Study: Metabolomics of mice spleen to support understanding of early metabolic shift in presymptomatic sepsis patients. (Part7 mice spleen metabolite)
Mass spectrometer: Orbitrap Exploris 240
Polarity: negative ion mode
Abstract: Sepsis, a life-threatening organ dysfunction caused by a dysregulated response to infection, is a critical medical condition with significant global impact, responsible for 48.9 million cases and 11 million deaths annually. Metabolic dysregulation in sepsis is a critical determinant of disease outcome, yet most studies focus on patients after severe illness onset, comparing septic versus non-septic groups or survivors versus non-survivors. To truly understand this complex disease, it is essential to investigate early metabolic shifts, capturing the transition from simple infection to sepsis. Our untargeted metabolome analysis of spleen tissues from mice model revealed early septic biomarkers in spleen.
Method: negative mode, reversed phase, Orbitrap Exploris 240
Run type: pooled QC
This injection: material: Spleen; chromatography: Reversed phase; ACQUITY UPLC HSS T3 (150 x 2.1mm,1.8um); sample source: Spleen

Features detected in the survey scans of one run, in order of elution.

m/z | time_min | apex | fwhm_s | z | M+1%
253.145 | 7.78 | 1.2e5 | 2 | - | -
226.900 | 7.78 | 5.8e4 | 13 | - | -
459.980 | 7.79 | 2.4e5 | 3 | - | -
449.952 | 7.79 | 6.8e4 | 3 | - | -
530.867 | 7.81 | 6.6e4 | 49 | - | -
381.987 | 7.82 | 4.9e5 | 3 | 1 | 16
451.970 | 7.82 | 3.0e5 | 3 | 1 | 22
370.003 | 7.82 | 1.9e5 | 3 | - | -
363.925 | 7.82 | 1.8e5 | 3 | - | -
371.958 | 7.82 | 1.7e5 | 3 | - | -
355.029 | 7.82 | 1.5e5 | 3 | - | -
400.972 | 7.82 | 1.3e5 | 3 | - | -
365.921 | 7.82 | 1.3e5 | 3 | - | -
608.809 | 7.82 | 1.2e5 | 82 | - | -
328.956 | 7.82 | 8.0e4 | 2 | - | -
321.982 | 7.82 | 7.0e4 | 3 | - | -
223.028 | 7.82 | 6.0e4 | 3 | - | -
427.989 | 7.83 | 1.4e5 | 3 | - | -
239.060 | 7.83 | 7.4e4 | 3 | - | -
386.931 | 7.83 | 6.5e4 | 3 | - | -
338.984 | 7.83 | 5.8e4 | 3 | - | -
556.765 | 7.86 | 6.8e4 | 18 | - | -
222.950 | 7.87 | 7.6e4 | 42 | - | -
223.902 | 7.88 | 9.5e4 | 24 | - | -
102.934 | 7.88 | 8.2e4 | 51 | - | -
554.720 | 7.88 | 7.1e4 | 67 | - | -
102.949 | 7.90 | 3.7e5 | 50 | - | -
315.182 | 7.90 | 1.1e5 | 3 | - | -
488.238 | 7.91 | 2.7e5 | 3 | 1 | 30
420.251 | 7.91 | 9.9e4 | 3 | - | -
459.980 | 7.91 | 7.1e4 | 3 | - | -
219.951 | 7.94 | 7.7e4 | 7 | - | -
428.070 | 7.96 | 2.2e5 | 3 | 1 | 22
239.067 | 7.96 | 1.1e5 | 5 | - | -
418.041 | 7.96 | 1.1e5 | 3 | - | -
223.134 | 7.96 | 1.1e5 | 3 | - | -
407.169 | 7.96 | 7.1e4 | 3 | - | -
420.038 | 7.96 | 7.0e4 | 2 | - | -
438.099 | 7.98 | 1.9e5 | 3 | - | -
133.907 | 7.98 | 1.2e5 | 22 | - | -
316.948 | 7.98 | 1.0e5 | 90 | - | -
676.797 | 7.98 | 7.4e4 | 61 | - | -
180.067 | 7.98 | 5.7e4 | 3 | - | -
435.206 | 8.00 | 8.2e4 | 3 | - | -
219.951 | 8.01 | 8.3e4 | 7 | - | -
101.934 | 8.02 | 3.1e5 | 8 | - | -
239.129 | 8.02 | 2.4e5 | 3 | - | -
195.139 | 8.02 | 6.9e4 | 3 | - | -
384.935 | 8.02 | 5.8e4 | 76 | - | -
331.249 | 8.03 | 2.8e5 | 3 | - | -
473.996 | 8.03 | 1.8e5 | 7 | 1 | 32
463.967 | 8.03 | 7.4e4 | 6 | - | -
194.082 | 8.04 | 8.9e4 | 4 | - | -
223.901 | 8.04 | 7.5e4 | 5 | - | -
429.988 | 8.05 | 2.4e5 | 3 | - | -
419.959 | 8.05 | 1.8e5 | 3 | - | -
243.160 | 8.05 | 1.7e5 | 3 | - | -
421.956 | 8.05 | 7.6e4 | 3 | - | -
622.707 | 8.06 | 6.5e4 | 40 | - | -
223.901 | 8.09 | 1.1e5 | 9 | - | -
435.206 | 8.09 | 9.0e4 | 3 | - | -
682.150 | 8.10 | 1.3e5 | 3 | 1 | 40
646.188 | 8.10 | 9.0e4 | 3 | - | -
601.323 | 8.10 | 8.5e4 | 3 | - | -
658.173 | 8.10 | 7.8e4 | 3 | - | -
390.044 | 8.11 | 3.2e5 | 3 | - | -
380.015 | 8.11 | 2.4e5 | 3 | - | -
334.010 | 8.11 | 1.7e5 | 3 | - | -
344.038 | 8.11 | 1.4e5 | 3 | - | -
362.049 | 8.11 | 1.0e5 | 2 | - | -
369.986 | 8.11 | 6.7e4 | 3 | - | -
346.054 | 8.12 | 1.3e5 | 4 | - | -
227.165 | 8.12 | 1.3e5 | 3 | - | -
336.026 | 8.12 | 9.7e4 | 4 | - | -
394.085 | 8.12 | 7.4e4 | 3 | - | -
371.901 | 8.14 | 9.1e4 | 74 | - | -
411.306 | 8.14 | 8.4e4 | 3 | - | -
219.951 | 8.15 | 8.7e4 | 5 | - | -
316.875 | 8.15 | 8.0e4 | 102 | - | -
592.837 | 8.17 | 7.8e4 | 60 | - | -
125.899 | 8.17 | 7.3e4 | 59 | - | -
473.836 | 8.17 | 7.0e4 | 66 | - | -
233.861 | 8.18 | 8.2e4 | 55 | - | -
193.858 | 8.20 | 6.1e4 | 16 | - | -
184.856 | 8.20 | 5.8e4 | 46 | - | -
219.863 | 8.21 | 1.5e5 | 57 | - | -
219.951 | 8.21 | 9.1e4 | 4 | - | -
173.909 | 8.21 | 6.5e4 | 52 | - | -
465.787 | 8.21 | 6.1e4 | 52 | - | -
406.847 | 8.22 | 6.2e4 | 65 | - | -
132.868 | 8.23 | 2.1e5 | 39 | - | -
194.082 | 8.24 | 2.9e5 | 3 | - | -
404.846 | 8.24 | 1.5e5 | 81 | - | -
534.805 | 8.24 | 1.3e5 | 60 | - | -
602.793 | 8.24 | 9.9e4 | 59 | - | -
396.891 | 8.24 | 8.5e4 | 78 | - | -
151.884 | 8.24 | 6.1e4 | 21 | - | -
102.934 | 8.25 | 8.3e4 | 10 | - | -
223.901 | 8.26 | 1.0e5 | 9 | - | -
462.805 | 8.26 | 8.4e4 | 91 | - | -
394.890 | 8.27 | 4.7e5 | 90 | - | -
326.903 | 8.27 | 3.9e5 | 91 | 1 | 10
456.006 | 8.27 | 1.5e5 | 3 | - | -
525.988 | 8.27 | 1.3e5 | 3 | - | -
378.918 | 8.27 | 1.0e5 | 72 | - | -
472.834 | 8.28 | 4.9e5 | 82 | - | -
470.979 | 8.28 | 2.2e5 | 3 | 1 | 41
183.848 | 8.28 | 1.6e5 | 61 | - | -
451.967 | 8.28 | 6.3e4 | 3 | - | -
502.008 | 8.28 | 5.6e4 | 3 | - | -
670.780 | 8.29 | 7.1e4 | 60 | - | -
540.822 | 8.31 | 2.2e5 | 81 | - | -
471.837 | 8.31 | 6.5e4 | 65 | - | -
294.954 | 8.31 | 5.6e4 | 64 | - | -
446.906 | 8.32 | 6.0e4 | 48 | - | -
440.886 | 8.33 | 7.1e4 | 64 | - | -
170.910 | 8.33 | 5.9e4 | 58 | - | -
269.877 | 8.33 | 5.8e4 | 39 | - | -
149.887 | 8.34 | 1.6e5 | 57 | - | -
185.845 | 8.34 | 1.0e5 | 60 | - | -
622.761 | 8.34 | 5.7e4 | 61 | - | -
148.879 | 8.35 | 3.9e5 | 57 | - | -
238.875 | 8.35 | 3.2e5 | 57 | - | -
203.886 | 8.36 | 2.9e5 | 57 | - | -
289.934 | 8.36 | 2.3e5 | 57 | - | -
133.907 | 8.36 | 1.5e5 | 47 | - | -
214.867 | 8.36 | 1.5e5 | 51 | - | -
230.843 | 8.36 | 1.2e5 | 42 | - | -
229.874 | 8.36 | 9.7e4 | 49 | - | -
219.950 | 8.36 | 8.8e4 | 15 | - | -
213.873 | 8.36 | 8.5e4 | 52 | - | -
439.888 | 8.36 | 5.9e4 | 77 | - | -
165.844 | 8.36 | 5.5e4 | 34 | - | -
240.872 | 8.37 | 1.1e5 | 57 | - | -
223.901 | 8.37 | 1.1e5 | 7 | - | -
222.950 | 8.37 | 8.4e4 | 13 | - | -
180.973 | 8.38 | 4.0e5 | 82 | - | -
248.904 | 8.38 | 3.0e5 | 63 | - | -
586.818 | 8.38 | 5.6e4 | 53 | - | -
187.861 | 8.39 | 9.5e4 | 16 | - | -
688.753 | 8.39 | 6.3e4 | 79 | - | -
245.887 | 8.40 | 7.2e4 | 64 | - | -
343.260 | 8.42 | 2.8e5 | 3 | 1 | 20
618.764 | 8.42 | 1.8e5 | 81 | - | -
328.213 | 8.43 | 1.7e5 | 3 | - | -
286.051 | 8.43 | 7.8e4 | 3 | - | -
620.764 | 8.44 | 1.0e5 | 79 | - | -
686.752 | 8.44 | 9.7e4 | 60 | - | -
223.901 | 8.46 | 9.4e4 | 7 | - | -
388.874 | 8.47 | 1.3e5 | 68 | - | -
299.234 | 8.47 | 8.5e4 | 4 | - | -
470.838 | 8.47 | 8.2e4 | 61 | - | -
466.816 | 8.47 | 7.5e4 | 53 | - | -
488.091 | 8.47 | 5.9e4 | 3 | - | -
239.067 | 8.48 | 3.6e5 | 4 | 1 | 9
131.951 | 8.48 | 1.0e5 | 67 | - | -
123.902 | 8.49 | 2.1e5 | 66 | - | -
328.904 | 8.49 | 9.1e4 | 86 | - | -
387.287 | 8.49 | 7.5e4 | 3 | - | -
146.931 | 8.49 | 7.2e4 | 63 | - | -
237.873 | 8.49 | 5.8e4 | 37 | - | -
235.858 | 8.50 | 6.1e4 | 52 | - | -
333.135 | 8.51 | 2.0e5 | 3 | - | -
350.125 | 8.51 | 1.3e5 | 3 | - | -
401.123 | 8.51 | 8.6e4 | 3 | - | -
242.888 | 8.51 | 7.9e4 | 47 | - | -
479.066 | 8.51 | 6.4e4 | 3 | - | -
297.827 | 8.51 | 6.3e4 | 76 | - | -
207.837 | 8.53 | 3.2e5 | 51 | - | -
101.941 | 8.53 | 3.0e5 | 74 | - | -
142.914 | 8.53 | 2.9e5 | 20 | - | -
119.908 | 8.53 | 2.4e5 | 51 | - | -
226.892 | 8.53 | 2.0e5 | 42 | - | -
228.846 | 8.53 | 1.9e5 | 41 | - | -
150.877 | 8.53 | 1.3e5 | 57 | - | -
238.937 | 8.53 | 1.3e5 | 57 | - | -
293.885 | 8.53 | 1.3e5 | 51 | - | -
161.850 | 8.53 | 1.2e5 | 51 | - | -
163.847 | 8.53 | 1.2e5 | 50 | - | -
212.911 | 8.53 | 1.1e5 | 10 | - | -
216.864 | 8.53 | 1.1e5 | 43 | - | -
281.903 | 8.53 | 9.4e4 | 30 | - | -
223.901 | 8.53 | 9.3e4 | 12 | - | -
247.902 | 8.53 | 8.9e4 | 40 | - | -
241.914 | 8.53 | 7.9e4 | 3 | - | -
121.904 | 8.53 | 7.8e4 | 4 | - | -
312.836 | 8.53 | 7.7e4 | 5 | - | -
517.968 | 8.53 | 6.8e4 | 3 | - | -
191.860 | 8.53 | 6.6e4 | 40 | - | -
83.931 | 8.53 | 6.1e4 | 16 | - | -
234.924 | 8.54 | 4.6e5 | 57 | - | -
169.925 | 8.54 | 2.5e5 | 58 | - | -
106.944 | 8.54 | 5.7e4 | 22 | - | -
123.878 | 8.55 | 9.5e4 | 59 | - | -
275.906 | 8.55 | 7.2e4 | 21 | - | -
213.915 | 8.56 | 4.5e5 | 57 | - | -
143.935 | 8.56 | 1.6e5 | 68 | - | -
302.912 | 8.56 | 5.6e4 | 42 | - | -
158.908 | 8.57 | 2.2e5 | 57 | - | -
219.951 | 8.57 | 1.1e5 | 15 | - | -
433.128 | 8.57 | 6.5e4 | 7 | - | -
382.131 | 8.57 | 5.8e4 | 7 | - | -
443.083 | 8.57 | 5.6e4 | 3 | - | -
365.140 | 8.58 | 1.5e5 | 8 | 1 | 17
474.835 | 8.58 | 1.4e5 | 82 | - | -
174.908 | 8.58 | 7.4e4 | 45 | - | -
209.923 | 8.58 | 6.2e4 | 45 | - | -
310.931 | 8.60 | 9.4e4 | 64 | - | -
103.920 | 8.60 | 5.6e4 | 43 | - | -
656.715 | 8.61 | 8.6e4 | 30 | - | -
271.929 | 8.61 | 7.9e4 | 70 | - | -
114.918 | 8.62 | 1.1e5 | 58 | - | -
312.851 | 8.62 | 7.0e4 | 55 | - | -
253.919 | 8.63 | 1.8e5 | 74 | - | -
190.934 | 8.63 | 7.0e4 | 72 | - | -
223.902 | 8.65 | 1.3e5 | 12 | - | -
310.857 | 8.65 | 6.2e4 | 20 | - | -
201.889 | 8.66 | 4.1e5 | 57 | - | -
375.843 | 8.66 | 6.2e4 | 23 | - | -
219.951 | 8.67 | 9.6e4 | 8 | - | -
411.881 | 8.67 | 6.9e4 | 20 | - | -
589.762 | 8.67 | 6.4e4 | 72 | - | -
219.845 | 8.67 | 5.6e4 | 51 | - | -
792.690 | 8.68 | 1.0e5 | 72 | - | -
209.834 | 8.68 | 9.9e4 | 48 | - | -
205.840 | 8.69 | 2.9e5 | 51 | - | -
313.239 | 8.69 | 2.8e5 | 3 | 1 | 19
157.899 | 8.69 | 2.3e5 | 58 | - | -
279.906 | 8.69 | 2.2e5 | 57 | - | -
252.916 | 8.69 | 1.8e5 | 57 | - | -
186.904 | 8.69 | 1.7e5 | 36 | - | -
420.841 | 8.69 | 1.7e5 | 63 | - | -
129.867 | 8.69 | 1.6e5 | 51 | - | -
303.913 | 8.69 | 1.6e5 | 49 | - | -
458.161 | 8.69 | 1.3e5 | 3 | - | -
163.897 | 8.69 | 1.1e5 | 14 | - | -
200.859 | 8.69 | 1.1e5 | 5 | - | -
122.894 | 8.69 | 1.1e5 | 46 | - | -
183.856 | 8.69 | 8.8e4 | 9 | - | -
180.906 | 8.69 | 8.1e4 | 50 | - | -
488.829 | 8.69 | 8.0e4 | 57 | - | -
724.703 | 8.69 | 6.4e4 | 28 | - | -
222.950 | 8.70 | 9.3e4 | 6 | - | -
226.900 | 8.70 | 8.4e4 | 54 | - | -
102.934 | 8.70 | 7.3e4 | 22 | - | -
228.908 | 8.70 | 6.3e4 | 44 | - | -
476.776 | 8.71 | 1.8e5 | 92 | - | -
91.912 | 8.71 | 1.4e5 | 57 | - | -
159.897 | 8.72 | 1.5e5 | 48 | - | -
524.849 | 8.73 | 1.1e5 | 56 | - | -
223.902 | 8.73 | 1.0e5 | 3 | - | -
194.924 | 8.73 | 5.9e4 | 75 | - | -
207.968 | 8.73 | 5.7e4 | 7 | - | -
243.890 | 8.74 | 1.7e5 | 70 | - | -
443.831 | 8.74 | 1.1e5 | 79 | - | -
192.993 | 8.76 | 3.9e5 | 66 | - | -
197.963 | 8.79 | 1.3e5 | 39 | - | -
392.907 | 8.79 | 9.3e4 | 10 | - | -
615.268 | 8.80 | 2.3e5 | 5 | 1 | 23
624.215 | 8.80 | 1.9e5 | 5 | - | -
527.275 | 8.80 | 1.7e5 | 5 | - | -
188.941 | 8.80 | 1.6e5 | 9 | - | -
113.989 | 8.80 | 1.2e5 | 8 | - | -
677.238 | 8.80 | 1.0e5 | 5 | - | -
203.074 | 8.80 | 7.8e4 | 3 | - | -
561.175 | 8.80 | 7.0e4 | 5 | - | -
552.234 | 8.81 | 4.9e5 | 3 | 1 | 35
912.507 | 8.81 | 4.7e5 | 3 | 1 | 73
657.161 | 8.81 | 4.0e5 | 4 | 1 | 25
923.544 | 8.81 | 3.7e5 | 3 | 1 | 46
132.868 | 8.81 | 3.6e5 | 15 | - | -
579.218 | 8.81 | 3.0e5 | 4 | 1 | 35
693.211 | 8.81 | 3.0e5 | 5 | 1 | 31
541.263 | 8.81 | 2.8e5 | 5 | - | -
421.227 | 8.81 | 2.8e5 | 5 | 1 | 21
609.251 | 8.81 | 2.3e5 | 4 | - | -
410.299 | 8.81 | 2.1e5 | 3 | - | -
456.304 | 8.81 | 2.1e5 | 3 | - | -
543.257 | 8.81 | 1.9e5 | 3 | - | -
725.148 | 8.81 | 1.9e5 | 5 | 1 | 39
501.202 | 8.81 | 1.8e5 | 3 | - | -
549.201 | 8.81 | 1.8e5 | 5 | - | -
913.588 | 8.81 | 1.7e5 | 3 | - | -
620.223 | 8.81 | 1.7e5 | 5 | 1 | 34
761.198 | 8.81 | 1.6e5 | 5 | - | -
560.182 | 8.81 | 1.5e5 | 4 | - | -
565.239 | 8.81 | 1.5e5 | 4 | 1 | 41
265.148 | 8.81 | 1.4e5 | 5 | - | -
703.165 | 8.81 | 1.4e5 | 5 | 1 | 52
469.264 | 8.81 | 1.4e5 | 4 | - | -
203.082 | 8.81 | 1.3e5 | 5 | - | -
793.135 | 8.81 | 1.3e5 | 5 | 1 | 32
647.206 | 8.81 | 1.2e5 | 4 | - | -
203.087 | 8.81 | 1.1e5 | 4 | - | -
523.289 | 8.81 | 1.1e5 | 3 | - | -
376.891 | 8.81 | 1.1e5 | 7 | - | -
715.199 | 8.81 | 1.1e5 | 5 | - | -
598.239 | 8.81 | 1.0e5 | 3 | - | -
110.976 | 8.81 | 1.0e5 | 6 | - | -
494.228 | 8.81 | 1.0e5 | 3 | - | -
692.205 | 8.81 | 9.8e4 | 5 | - | -
455.313 | 8.81 | 8.0e4 | 3 | - | -
803.091 | 8.81 | 8.0e4 | 3 | - | -
935.512 | 8.81 | 7.9e4 | 3 | - | -
509.236 | 8.81 | 7.9e4 | 3 | - | -
599.242 | 8.81 | 7.5e4 | 3 | - | -
655.165 | 8.81 | 6.7e4 | 3 | - | -
555.196 | 8.81 | 6.7e4 | 4 | - | -
152.978 | 8.81 | 6.5e4 | 9 | - | -
274.859 | 8.81 | 6.4e4 | 35 | - | -
495.266 | 8.81 | 6.3e4 | 3 | - | -
669.161 | 8.81 | 6.2e4 | 3 | - | -
231.924 | 8.81 | 6.2e4 | 4 | - | -
553.876 | 8.81 | 5.8e4 | 3 | - | -
574.145 | 8.81 | 5.8e4 | 4 | - | -
501.275 | 8.81 | 5.7e4 | 3 | - | -
312.172 | 8.82 | 2.5e5 | 5 | - | -
559.177 | 8.82 | 2.3e5 | 5 | - | -
403.953 | 8.82 | 2.3e5 | 6 | 1 | 22
496.283 | 8.82 | 1.6e5 | 3 | - | -
561.233 | 8.82 | 1.3e5 | 3 | - | -
157.931 | 8.82 | 1.2e5 | 6 | - | -
118.993 | 8.82 | 9.1e4 | 8 | - | -
615.194 | 8.82 | 8.8e4 | 3 | - | -
687.193 | 8.82 | 8.4e4 | 4 | - | -
217.952 | 8.82 | 8.2e4 | 8 | - | -
185.947 | 8.82 | 7.9e4 | 8 | - | -
683.256 | 8.82 | 7.8e4 | 4 | - | -
569.306 | 8.82 | 7.8e4 | 3 | - | -
611.155 | 8.82 | 7.7e4 | 3 | - | -
647.132 | 8.82 | 7.5e4 | 3 | - | -
248.922 | 8.82 | 7.2e4 | 6 | - | -
553.212 | 8.82 | 7.2e4 | 3 | - | -
755.181 | 8.82 | 7.1e4 | 4 | - | -
572.147 | 8.82 | 7.1e4 | 4 | - | -
551.198 | 8.82 | 6.5e4 | 3 | - | -
189.940 | 8.82 | 6.5e4 | 7 | - | -
442.167 | 8.82 | 6.0e4 | 4 | - | -
945.525 | 8.82 | 6.0e4 | 3 | - | -
649.131 | 8.82 | 5.6e4 | 5 | - | -
569.206 | 8.83 | 1.7e5 | 6 | 1 | 56
255.929 | 8.83 | 1.7e5 | 7 | - | -
390.907 | 8.83 | 1.3e5 | 7 | - | -
455.188 | 8.83 | 9.3e4 | 4 | - | -
633.226 | 8.83 | 6.3e4 | 5 | - | -
396.147 | 8.83 | 5.6e4 | 3 | - | -
393.250 | 8.84 | 9.6e4 | 3 | - | -
300.920 | 8.84 | 7.7e4 | 8 | - | -
544.204 | 8.84 | 6.7e4 | 5 | - | -
436.132 | 8.85 | 1.7e5 | 3 | - | -
446.162 | 8.85 | 1.5e5 | 4 | - | -
200.859 | 8.85 | 9.6e4 | 3 | - | -
377.162 | 8.86 | 1.2e5 | 3 | - | -
394.152 | 8.86 | 8.4e4 | 5 | - | -
445.149 | 8.86 | 6.4e4 | 3 | - | -
223.900 | 8.91 | 9.6e4 | 5 | - | -
544.997 | 8.94 | 1.5e5 | 3 | - | -
223.900 | 8.94 | 1.3e5 | 7 | - | -
530.025 | 8.94 | 9.3e4 | 3 | - | -
600.007 | 8.94 | 7.9e4 | 3 | - | -
102.934 | 8.94 | 7.4e4 | 16 | - | -
525.987 | 8.94 | 6.7e4 | 3 | - | -
546.995 | 8.94 | 5.7e4 | 3 | - | -
457.099 | 8.95 | 1.2e5 | 6 | - | -
175.962 | 8.95 | 5.6e4 | 13 | - | -
379.156 | 8.96 | 2.4e5 | 7 | 1 | 28
525.087 | 8.96 | 8.9e4 | 6 | - | -
661.062 | 8.96 | 6.5e4 | 9 | - | -
593.074 | 8.96 | 6.2e4 | 5 | - | -
447.144 | 8.97 | 1.1e5 | 6 | - | -
396.146 | 8.97 | 1.0e5 | 6 | - | -
219.951 | 8.98 | 9.1e4 | 5 | - | -
223.901 | 9.01 | 8.7e4 | 8 | - | -
408.101 | 9.05 | 1.9e5 | 4 | 1 | 30
398.072 | 9.05 | 1.0e5 | 3 | - | -
431.107 | 9.05 | 6.5e4 | 3 | - | -
421.079 | 9.05 | 5.9e4 | 3 | - | -
418.130 | 9.06 | 1.6e5 | 3 | - | -
400.069 | 9.06 | 6.9e4 | 3 | - | -
421.188 | 9.07 | 6.4e4 | 3 | - | -
349.867 | 9.07 | 6.3e4 | 7 | - | -
438.178 | 9.07 | 5.6e4 | 3 | - | -
508.086 | 9.07 | 5.6e4 | 3 | - | -
393.250 | 9.08 | 4.1e5 | 5 | 1 | 20
495.115 | 9.08 | 2.5e5 | 4 | 1 | 23
459.139 | 9.08 | 2.3e5 | 4 | 1 | 32
514.148 | 9.08 | 1.5e5 | 4 | - | -
482.138 | 9.08 | 1.4e5 | 4 | - | -
219.951 | 9.08 | 9.8e4 | 7 | - | -
550.126 | 9.08 | 7.9e4 | 3 | - | -
738.022 | 9.08 | 5.8e4 | 4 | - | -
476.104 | 9.09 | 5.6e4 | 4 | - | -
383.221 | 9.09 | 5.5e4 | 3 | - | -
443.332 | 9.14 | 1.7e5 | 4 | 1 | 28
532.220 | 9.14 | 1.1e5 | 3 | - | -
223.900 | 9.14 | 9.8e4 | 7 | - | -
462.878 | 9.14 | 9.1e4 | 62 | - | -
542.249 | 9.14 | 8.9e4 | 3 | - | -
219.951 | 9.15 | 8.3e4 | 7 | - | -
102.934 | 9.16 | 7.6e4 | 20 | - | -
